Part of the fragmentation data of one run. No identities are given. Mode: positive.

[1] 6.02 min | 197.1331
<peaks>
98.0562;1000
124.1110;418
100.0723;219
97.0395;136
141.1361;122
169.1312;111
99.0619;107
154.0775;82
135.0862;78
122.0723;75
125.1171;63
126.0661;60
109.0716;59
127.0823;52
112.1048;45
112.0241;43
137.0887;41
142.1417;41
</peaks>

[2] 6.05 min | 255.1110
<peaks>
255.1120;1000
102.0922;249
115.0515;206
103.0528;171
136.0618;157
106.0382;117
128.0496;114
111.0634;109
98.0568;105
139.0775;102
253.1166;102
169.0841;98
110.0472;77
154.0659;77
91.0424;74
112.0712;67
143.0843;67
94.0669;66
116.0426;66
168.0685;61
117.0614;60
239.1142;55
122.0578;52
152.0799;51
121.0569;48
126.0951;47
141.0671;47
107.0532;41
</peaks>

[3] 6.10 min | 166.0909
<peaks>
123.0930;1000
121.0742;938
107.0596;654
94.0598;646
105.0443;615
122.0621;546
92.0424;431
110.0727;400
104.0413;369
149.0990;354
106.0828;338
117.0571;308
131.0567;300
133.0654;285
148.0684;277
98.0574;269
93.0603;238
144.9651;192
91.0189;123
96.0311;123
152.9068;115
126.0724;77
</peaks>

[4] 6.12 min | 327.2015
<peaks>
295.1661;1000
325.1200;605
310.1038;549
311.1380;508
307.1619;431
299.0747;344
153.0825;308
254.1728;287
311.0559;287
120.0552;277
252.0819;277
123.0887;272
125.1061;262
293.1679;256
116.1495;251
263.1062;246
107.0841;236
108.0659;236
130.0663;236
133.0777;231
269.0903;231
296.0496;231
308.1531;231
150.0763;226
266.1126;226
278.1156;226
307.0724;226
292.1357;220
</peaks>

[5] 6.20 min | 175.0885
<peaks>
130.0621;1000
103.0509;636
131.0661;298
104.0505;176
102.0443;113
158.0549;107
91.0530;103
128.0591;96
129.0380;77
89.0324;64
133.0772;64
120.0808;58
148.0771;56
118.0606;54
106.0588;51
93.0573;48
160.0974;47
127.0405;41
</peaks>

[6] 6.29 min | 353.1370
<peaks>
100.0727;1000
97.0228;674
130.0755;326
336.1301;326
103.0510;282
122.0658;270
114.0538;259
98.0239;244
129.0694;215
107.0471;200
292.1755;200
335.0913;200
112.0687;185
105.0355;178
162.0188;178
275.3147;178
300.1208;167
320.1499;163
276.1516;159
311.0595;156
351.2398;156
284.1678;152
108.0371;148
337.1080;148
115.0699;144
263.0739;144
266.0383;144
319.1253;144
</peaks>

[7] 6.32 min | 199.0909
<peaks>
127.0519;1000
128.0497;718
155.0621;626
154.0623;624
181.0756;408
126.0425;407
103.0504;297
129.0430;286
112.0740;187
130.0565;181
146.0600;176
145.0652;165
153.0585;157
107.0657;137
141.0551;135
156.0616;120
182.0787;115
179.0730;97
169.0539;69
164.0472;64
101.0349;61
98.0047;57
102.0495;54
170.0545;52
99.0283;50
142.0568;50
90.0383;48
122.0852;47
</peaks>

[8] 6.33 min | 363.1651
<peaks>
363.1664;1000
332.1466;232
103.0508;174
361.1630;161
302.1137;131
305.1479;95
291.1251;93
343.1574;73
136.0499;67
315.1201;65
330.1327;65
346.1635;65
260.0406;62
95.0403;57
119.0165;57
133.0553;55
108.0468;54
275.1103;53
94.0728;49
102.0879;49
121.0611;49
92.0532;48
122.0711;48
130.0634;48
116.0527;47
317.1122;47
324.9352;47
344.1065;47
</peaks>

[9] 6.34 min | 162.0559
<peaks>
105.0692;1000
131.0567;293
135.0501;268
102.0419;152
115.0612;61
</peaks>

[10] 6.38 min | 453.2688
<peaks>
124.1085;1000
114.0847;944
227.1443;869
153.1405;474
136.1107;429
111.0892;424
228.1420;195
126.1253;189
125.1042;182
96.0409;178
113.0679;161
115.0895;126
86.0541;112
181.1440;74
97.0707;70
107.0572;62
154.1476;60
268.1665;56
128.1004;54
287.0927;47
273.0938;45
121.0749;43
318.1168;43
141.0618;41
</peaks>

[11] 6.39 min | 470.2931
<peaks>
130.0629;1000
114.0732;353
131.0621;142
124.1136;139
243.1432;90
227.2189;85
111.0901;84
454.2035;82
94.0233;79
294.1122;78
410.0286;78
304.1299;76
319.1210;73
126.1335;72
382.2138;69
380.1627;67
128.1320;66
244.0983;64
103.0458;63
87.0957;61
433.2540;61
132.0779;60
320.2904;60
455.2140;60
273.0827;58
93.0714;57
403.1353;57
411.1277;57
</peaks>

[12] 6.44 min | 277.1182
<peaks>
103.0515;1000
120.0744;986
275.1339;761
121.0202;711
102.0603;394
135.0583;366
112.0923;345
105.0494;338
122.0358;303
99.0375;296
261.1017;289
139.0534;282
130.0571;268
259.1146;268
260.0775;268
133.0561;260
159.0896;260
123.1085;225
149.0300;204
104.9049;148
173.0726;106
269.2130;77
</peaks>

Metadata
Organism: Bacillus axarquiensis
Mass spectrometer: micrOTOF-Q II
Insecticidal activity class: C
Extract: ethyl acetate
Material: bacterial culture extract
Medium: A1 liquid medium
Method: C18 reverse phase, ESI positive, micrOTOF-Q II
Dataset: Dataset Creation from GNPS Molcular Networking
